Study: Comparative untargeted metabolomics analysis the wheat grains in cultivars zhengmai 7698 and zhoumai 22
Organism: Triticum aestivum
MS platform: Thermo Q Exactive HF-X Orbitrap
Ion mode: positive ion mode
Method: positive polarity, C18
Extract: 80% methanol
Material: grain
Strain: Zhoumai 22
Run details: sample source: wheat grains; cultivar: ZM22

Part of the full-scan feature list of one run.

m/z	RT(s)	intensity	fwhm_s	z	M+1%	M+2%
112.0510	85	1.2e7	5	-	-	-
685.2379	85	1.1e7	5	-	-	-
458.1868	85	1.1e7	4	-	-	-
162.0761	85	1.1e7	7	-	-	-
494.1868	85	9.9e6	5	-	-	-
223.0602	85	9.8e6	6	-	-	-
160.0969	85	8.8e6	7	-	-	-
230.0961	85	8.8e6	5	-	-	-
287.0795	85	8.7e6	5	-	-	-
196.0818	85	8.5e6	5	-	-	-
505.1763	85	8.1e6	5	1	25	-
307.1026	85	8.1e6	7	-	-	-
276.1191	85	8.0e6	5	-	-	-
161.0921	85	7.3e6	6	-	-	-
186.0763	85	7.0e6	7	-	-	-
126.0663	85	6.9e6	5	-	-	-
132.0769	85	6.6e6	4	-	-	-
190.1439	85	6.5e6	5	-	-	-
181.0495	85	6.3e6	9	-	-	-
291.1300	85	6.0e6	6	-	-	-
211.0601	85	5.7e6	6	-	-	-
259.0813	85	5.5e6	7	-	-	-
171.0765	85	5.2e6	4	-	-	-
117.0550	85	5.0e6	12	-	-	-
150.0775	85	4.9e6	5	-	-	-
141.1022	85	4.8e6	5	-	-	-
190.1076	85	4.7e6	7	-	-	-
695.1784	85	4.4e6	5	-	-	-
173.0922	85	4.4e6	8	-	-	-
179.0704	85	4.3e6	7	-	-	-
236.1130	85	4.2e6	5	-	-	-
151.0390	85	4.2e6	8	-	-	-
231.0654	85	4.1e6	7	-	-	-
349.1353	85	4.1e6	5	-	-	-
186.1062	85	4.1e6	4	-	-	-
294.1183	85	4.1e6	9	-	-	-
178.0711	85	4.0e6	6	-	-	-
303.1552	85	3.9e6	5	-	-	-
487.1657	85	2.7e7	5	1	18	-
271.0813	85	2.5e7	6	1	15	-
207.0654	85	1.7e7	6	-	-	-
256.0816	85	1.6e7	6	-	-	-
236.1494	85	1.5e7	7	-	-	-
173.1399	85	1.4e7	5	-	-	-
174.0763	85	1.3e7	7	-	-	-
253.0707	85	1.3e7	6	-	-	-
143.1180	85	1.2e7	5	-	-	-
199.0603	85	1.2e7	210	-	-	-
509.1477	85	1.1e7	8	1	27	-
247.1766	85	1.0e7	5	-	-	-
247.0813	85	1.0e7	6	-	-	-
233.0590	85	9.3e6	6	-	-	-
139.0389	85	8.2e6	9	-	-	-
129.0547	85	8.1e6	8	-	-	-
200.1283	85	7.6e6	7	-	-	-
128.0707	85	7.4e6	10	-	-	-
130.0977	85	6.5e6	6	-	-	-
343.1236	85	6.1e6	10	-	-	-
218.1026	85	5.9e6	6	-	-	-
291.0641	85	5.7e6	6	-	-	-
125.1076	85	5.7e6	6	-	-	-
305.1344	85	5.6e6	6	-	-	-
128.0818	85	5.5e6	5	-	-	-
290.2186	85	4.8e6	5	-	-	-
232.1182	85	4.6e6	5	-	-	-
280.1028	85	4.5e6	5	-	-	-
197.0481	85	4.5e6	5	-	-	-
147.0895	85	4.2e6	5	-	-	-
193.0498	85	4.2e6	7	-	-	-
219.0977	85	4.1e6	5	-	-	-
141.0182	85	4.1e6	7	-	-	-
159.0653	85	4.0e6	7	-	-	-
202.0713	85	3.9e6	7	-	-	-
160.1080	85	3.8e6	5	-	-	-
267.0863	86	2.0e7	5	1	18	-
347.0948	86	1.9e7	7	1	14	-
812.2594	86	1.3e7	5	1	33	-
170.0813	86	1.2e7	6	-	-	-
284.0989	86	1.1e7	5	-	-	-
171.0652	86	1.1e7	6	-	-	-
179.0486	86	1.0e7	5	-	-	-
245.0769	86	8.1e6	5	-	-	-
290.1347	86	6.7e6	5	-	-	-
141.0546	86	6.5e6	7	-	-	-
142.0864	86	6.1e6	8	-	-	-
153.0547	86	5.7e6	210	-	-	-
671.2002	86	4.3e6	7	-	-	-
249.0761	86	4.0e6	5	-	-	-
118.0961	86	1.8e7	5	-	-	-
137.0458	86	1.1e7	5	-	-	-
442.1918	86	9.2e6	5	-	-	-
188.0919	86	8.6e6	6	-	-	-
261.0370	86	7.3e6	9	-	-	-
177.0548	86	6.4e6	7	-	-	-
143.0340	86	5.8e6	213	-	-	-
274.0922	86	5.5e6	5	-	-	-
137.0597	86	4.0e6	17	-	-	-
126.0553	86	3.9e6	8	-	-	-
644.2393	87	2.0e7	9	1	28	-
262.1286	87	1.7e7	6	1	12	-
374.1081	87	1.3e7	5	1	18	-
280.1391	87	1.2e7	6	1	14	-
251.0697	87	1.2e7	5	1	27	-
851.2637	87	8.5e6	10	1	35	-
174.1603	87	7.1e6	5	-	-	-
113.0236	87	5.3e6	141	-	-	-
361.1534	87	4.9e6	12	-	-	-
129.1025	87	4.1e6	6	-	-	-
1013.3169	87	3.9e6	10	-	-	-
784.3077	87	7.9e6	6	1	32	-
172.0605	87	5.5e6	6	-	-	-
744.2920	87	5.5e6	5	-	-	-
649.1941	88	9.8e6	9	1	32	-
139.0026	88	5.7e6	8	-	-	-
319.2592	88	5.0e6	4	-	-	-
153.0407	88	4.2e6	8	-	-	-
785.2201	88	4.2e6	7	1	60	-
146.1175	89	1.1e7	10	-	-	-
129.0183	89	6.0e6	8	-	-	-
784.2210	89	4.1e6	7	-	-	-
684.2556	89	8.3e6	12	-	-	-
1062.2569	89	7.0e6	9	-	-	-
125.0235	89	6.9e6	32	-	-	-
900.2040	90	7.3e6	9	1	45	-
1031.3294	90	4.3e6	9	-	-	-
738.1511	90	4.3e6	10	1	56	-
294.0033	90	7.5e6	10	-	-	-
452.1098	90	7.1e6	8	-	-	-
1028.3191	90	4.0e6	8	-	-	-
614.1826	91	1.4e7	6	2	55	-
776.2343	91	1.1e7	9	2	65	-
695.2084	91	1.0e7	8	2	61	-
533.1553	91	8.1e6	7	-	-	-
427.0760	91	6.6e6	13	-	-	-
451.1095	91	6.1e6	12	2	39	-
532.1362	91	5.6e6	10	2	46	-
516.1614	91	5.4e6	9	1	30	-
857.2609	91	4.6e6	9	-	-	-
160.1298	91	4.4e6	3	-	-	-
1063.2612	91	4.3e6	9	1	33	-
362.0968	92	2.1e7	9	2	27	-
605.1765	92	9.7e6	9	2	48	-
435.1346	92	6.5e6	9	2	37	-
533.1359	92	4.6e6	9	1	54	-
686.2500	92	2.0e7	6	1	31	9
397.0389	92	6.4e6	14	-	-	-
654.2274	92	4.9e6	8	1	29	-
200.0443	93	4.8e6	11	-	-	-
123.0442	93	2.9e7	14	1	8	-
133.0319	93	1.5e7	8	-	-	-
119.0494	93	1.2e7	8	-	-	-
165.0547	94	2.7e7	8	1	9	-
558.0877	94	1.9e7	25	-	-	-
720.1406	94	4.3e6	15	-	-	-
147.0441	95	9.1e6	8	-	-	-
306.0033	95	7.9e6	19	-	-	-
191.0390	95	5.3e6	10	-	-	-
205.9878	95	3.9e6	87	-	-	-
233.9823	95	5.2e6	17	-	-	-
258.0498	97	7.7e6	14	-	-	-
218.9814	100	6.6e6	11	-	-	-
157.0108	101	2.0e7	10	1	5	-
233.9459	101	8.0e6	12	-	-	-
219.9667	101	4.2e6	13	-	-	-
321.9619	102	6.6e6	8	-	-	-
559.0922	102	5.9e6	22	-	-	-
277.9721	102	5.2e6	12	-	-	-
281.0518	102	4.0e6	25	2	28	-
234.9540	102	4.0e6	11	-	-	-
272.5670	102	6.4e6	18	2	26	-
264.0767	102	4.9e6	17	2	31	-
280.0515	103	4.0e6	20	2	29	-
118.0916	104	4.3e6	5	-	-	-
353.0917	109	1.2e7	8	2	28	-
705.1843	109	4.1e6	7	1	26	-
684.2558	110	5.2e6	7	1	27	-
155.0703	111	6.3e6	209	-	-	-
147.0958	112	2.2e7	7	-	-	-
128.0820	112	6.2e6	7	-	-	-
147.0896	112	4.4e6	7	-	-	-
263.1715	113	2.9e7	10	1	10	-
130.0976	113	8.8e6	9	-	-	-
123.0555	117	1.0e7	15	1	8	-
179.0487	118	8.5e6	8	-	-	-
330.0731	118	6.9e6	8	1	13	-
262.1287	119	1.2e7	9	1	12	-
280.1392	119	8.3e6	9	1	13	-
233.0591	119	7.1e6	8	1	10	-
291.0643	119	4.6e6	8	-	-	-
143.1180	119	7.0e6	16	-	-	-
200.1284	121	7.8e6	8	-	-	-
251.0698	124	1.0e7	11	1	11	-
133.0319	126	1.6e7	12	1	8	4
344.0912	127	3.8e6	8	-	-	-
137.0458	127	5.8e6	12	-	-	-
146.1176	129	1.2e7	13	1	7	-
256.1293	130	5.3e6	8	1	14	-
291.9513	131	1.5e7	14	-	-	-
188.0919	131	7.5e6	11	1	10	-
277.9721	131	6.0e6	15	-	-	-
276.9870	131	5.9e6	12	-	-	-
228.0844	131	4.4e6	8	-	-	-
294.9595	131	4.1e6	12	-	-	-
139.0026	132	1.6e7	12	1	6	-
129.0184	132	1.4e7	12	1	6	-
437.9726	132	1.0e7	8	1	29	-
393.9829	132	7.9e6	8	1	14	-
292.9598	132	4.9e6	12	-	-	-
212.0079	132	4.1e6	8	-	-	-
210.0610	132	1.3e7	11	1	11	-
111.0080	132	6.0e6	11	-	-	-
147.0288	132	5.8e6	11	-	-	-
290.1347	135	5.1e6	12	-	-	-
182.1153	135	1.0e7	16	1	9	-
149.9611	137	1.9e7	42	-	-	-
149.9610	139	2.0e7	2	-	-	-
170.0813	140	2.2e7	11	1	8	-
152.0707	140	7.4e6	12	1	8	-
153.0407	141	3.8e6	18	-	-	-
154.0474	143	5.5e6	11	-	-	-
160.1082	143	4.4e6	17	-	-	-
149.9611	144	2.3e7	5	-	-	-
113.0348	145	2.2e7	14	1	5	-
245.0770	145	4.1e6	11	-	-	-
136.0618	146	1.4e7	14	-	-	-
267.0589	146	8.1e6	11	-	-	-
132.9584	147	1.5e7	61	-	-	-
307.0834	151	1.2e7	10	2	24	-
149.9611	152	2.6e7	7	-	-	-
173.1399	152	2.1e7	14	1	8	-
136.0618	157	2.1e7	13	-	-	-
149.9611	159	2.8e7	8	-	-	-
115.0392	160	4.4e6	7	-	-	-
115.0392	163	5.3e6	5	-	-	-
140.0682	163	1.6e7	19	-	-	-
188.0556	165	5.8e6	18	-	-	-
210.0375	165	5.2e6	20	-	-	-
136.0618	166	2.4e7	7	-	-	-
170.0450	166	5.0e6	20	1	9	-
142.0500	167	6.3e6	21	-	-	-
165.0548	172	1.4e7	14	1	11	-
147.0441	172	5.2e6	18	1	10	-
136.0757	172	2.2e7	16	1	9	-
119.0494	172	6.1e6	17	1	10	-
104.9637	174	5.6e6	91	-	-	-
181.9873	174	2.4e7	42	1	2	-
132.9584	174	2.0e7	34	1	2	15
167.9717	174	1.7e7	30	-	-	-
150.9689	174	1.5e7	180	-	-	-
196.0031	174	1.3e7	73	-	-	-
192.0081	174	1.2e7	33	-	-	-
118.9429	174	9.6e6	130	-	-	-
175.9768	174	9.5e6	19	-	-	-
177.9563	174	8.8e6	31	-	-	-
191.9721	174	8.5e6	84	-	-	-
227.9385	174	7.7e6	43	-	-	-
136.9533	174	7.5e6	137	-	-	-
158.9740	174	7.0e6	136	-	-	-
135.9454	174	6.8e6	21	-	-	-
176.9846	174	6.6e6	134	-	-	-
130.9791	174	6.5e6	56	-	-	-
161.9814	174	6.2e6	44	-	-	-
241.9541	174	5.3e6	45	-	-	-
208.0031	174	5.1e6	35	-	-	-
153.9924	174	4.9e6	44	-	-	-
308.8997	174	4.6e6	4	-	-	-
131.9506	174	4.4e6	20	-	-	-
139.9767	174	4.1e6	34	-	-	-
135.9818	174	3.8e6	43	-	-	-
217.9879	174	3.8e6	30	-	-	-
152.9693	175	6.0e6	166	-	-	-
140.0681	177	1.7e7	5	-	-	-
149.9611	179	2.2e7	4	-	-	-
136.0618	182	2.6e7	19	-	-	-
140.0682	182	1.9e7	10	1	6	-
149.9611	185	2.1e7	7	-	-	-
132.9584	191	1.3e7	5	-	-	-
149.9610	194	2.1e7	10	-	-	-
132.9583	194	1.3e7	13	-	-	-
149.9610	202	2.0e7	2	-	-	-
205.1338	205	1.5e7	241	-	-	-
319.1162	205	6.1e6	44	1	14	38
133.1053	207	1.5e7	22	-	-	-
149.9610	208	2.1e7	7	-	-	-
290.0860	209	5.5e6	20	1	11	-
149.9611	218	2.1e7	10	-	-	-
171.0265	219	5.5e6	22	-	-	-
149.9611	220	2.1e7	5	-	-	-
144.9975	225	4.9e6	180	-	-	-
273.0945	226	6.1e6	30	1	11	-
149.9610	226	2.1e7	5	-	-	-
118.0865	227	2.3e7	3	-	-	-
132.9584	230	1.3e7	21	-	-	-
152.0568	230	1.1e7	18	-	-	-
118.0864	231	2.5e7	3	-	-	-
149.9611	231	2.2e7	7	-	-	-
276.1443	235	5.6e6	65	1	13	-
294.1548	235	4.5e6	64	1	14	-
123.0442	236	9.6e6	14	-	-	-
423.1474	236	4.5e6	18	1	17	-
118.0865	239	2.5e7	12	-	-	-
136.0618	241	1.5e7	16	-	-	-
132.9584	241	1.3e7	13	1	2	-
252.1093	241	1.2e7	22	-	-	-
149.9611	242	2.2e7	6	-	-	-
152.0567	242	2.3e7	13	1	6	-
306.0810	243	5.0e6	21	1	12	-
284.0991	245	9.9e6	16	1	10	-
137.0458	245	4.1e6	20	-	-	-
149.9611	246	2.1e7	4	-	-	-
132.9584	246	1.3e7	7	-	-	-
123.0442	247	9.9e6	67	-	-	-
149.9611	249	2.2e7	4	-	-	-
118.0865	252	2.1e7	4	-	-	-
132.9584	254	1.3e7	13	-	-	-
149.9611	255	2.1e7	9	-	-	-
102.9707	266	4.0e6	190	-	-	-
159.0133	270	7.0e6	188	-	-	-
116.9862	272	9.3e6	16	-	-	-
160.0758	272	8.8e6	8	1	10	-
132.9584	275	1.6e7	37	1	3	-
116.9862	276	1.4e7	5	-	-	-
306.0600	277	4.2e6	6	-	-	-
290.0860	278	1.8e7	5	1	11	-
268.1042	278	8.3e6	6	1	10	-
160.1333	278	4.0e6	14	1	9	-
203.1505	279	2.8e7	7	1	8	-
144.0656	280	7.4e6	8	1	7	-
116.9861	281	1.8e7	4	-	-	-
243.0502	281	5.0e6	5	1	11	-
196.0031	282	1.8e7	35	-	-	-
619.1846	282	1.4e7	5	1	28	7
168.0632	282	1.0e7	7	1	6	-
173.0290	282	8.1e6	38	-	-	-
128.0708	282	4.1e6	12	-	-	-
399.1263	282	8.8e6	6	1	18	-
196.1310	282	6.4e6	11	1	10	-
173.0785	282	3.9e6	7	-	-	-
116.9861	283	2.0e7	2	-	-	-
166.9850	283	7.5e6	39	-	-	-
434.1654	283	6.8e6	6	1	19	-
299.1103	283	6.1e6	5	1	12	-
191.1181	283	5.4e6	215	1	13	-
292.2021	283	3.7e6	4	1	15	-
123.0806	284	5.8e6	10	1	9	-
127.0731	284	3.7e6	11	-	-	-
194.1178	284	1.6e7	10	1	11	-
190.0501	284	8.7e6	5	1	12	-
228.0844	284	5.6e6	6	-	-	-
144.0478	284	4.0e6	8	-	-	-
325.0892	285	1.2e7	6	1	17	-
273.0945	285	7.7e6	20	1	13	-
811.2476	285	6.9e6	6	1	33	10
206.1025	285	4.6e6	6	-	-	-
680.1241	286	2.5e7	5	-	-	-
289.0894	286	1.2e7	6	1	12	-
140.0468	286	1.0e7	7	1	7	-
192.0418	286	5.5e6	5	-	-	-
654.1723	286	5.2e6	4	2	52	-
109.0287	286	4.9e6	5	-	-	-
959.2891	286	3.8e6	3	2	85	-
665.1684	287	2.3e7	5	1	30	13
681.1307	287	2.2e7	5	1	29	25
646.1866	287	1.6e7	4	2	62	-
177.0548	287	1.2e7	6	1	11	-
275.1101	287	1.1e7	6	1	12	-
231.0653	287	9.7e6	5	1	14	-
249.0758	287	9.1e6	5	1	16	-
153.0407	287	9.1e6	6	-	-	-
189.0547	287	8.8e6	5	1	12	-
165.0548	287	7.8e6	5	1	10	-
141.0546	287	7.0e6	6	-	-	-
711.1671	287	5.5e6	5	1	39	-
147.0440	287	5.4e6	5	-	-	-
356.0188	287	5.2e6	5	1	19	-
420.1500	287	4.9e6	5	1	21	-
179.0704	287	4.7e6	6	-	-	-
325.1127	287	4.3e6	5	-	-	-
254.1612	287	5.8e6	5	-	-	-
429.1368	288	1.3e7	7	1	19	-
674.2501	288	1.9e7	5	1	31	9
482.1869	288	6.1e6	6	1	22	-
171.0653	289	2.5e7	5	1	10	-
287.1101	289	2.4e7	8	1	13	-
342.1911	289	1.5e7	5	1	18	-
348.0889	289	1.0e7	5	2	30	-
297.0969	289	5.1e6	5	-	-	-
108.0811	289	3.9e6	12	-	-	-
695.1823	289	3.8e6	7	1	31	-
139.0390	290	9.7e6	5	-	-	-
383.1447	290	4.3e6	5	1	15	-
116.9861	290	2.6e7	7	-	-	-
517.1531	290	8.5e6	9	1	23	-
282.1198	290	8.2e6	7	-	-	-
178.1228	290	7.8e6	8	1	13	-
449.1631	290	6.0e6	6	-	-	-
180.1384	292	7.3e6	5	1	13	-
463.1787	292	1.8e7	5	1	20	4
124.0395	292	7.2e6	8	-	-	-
198.0764	292	6.1e6	5	-	-	-
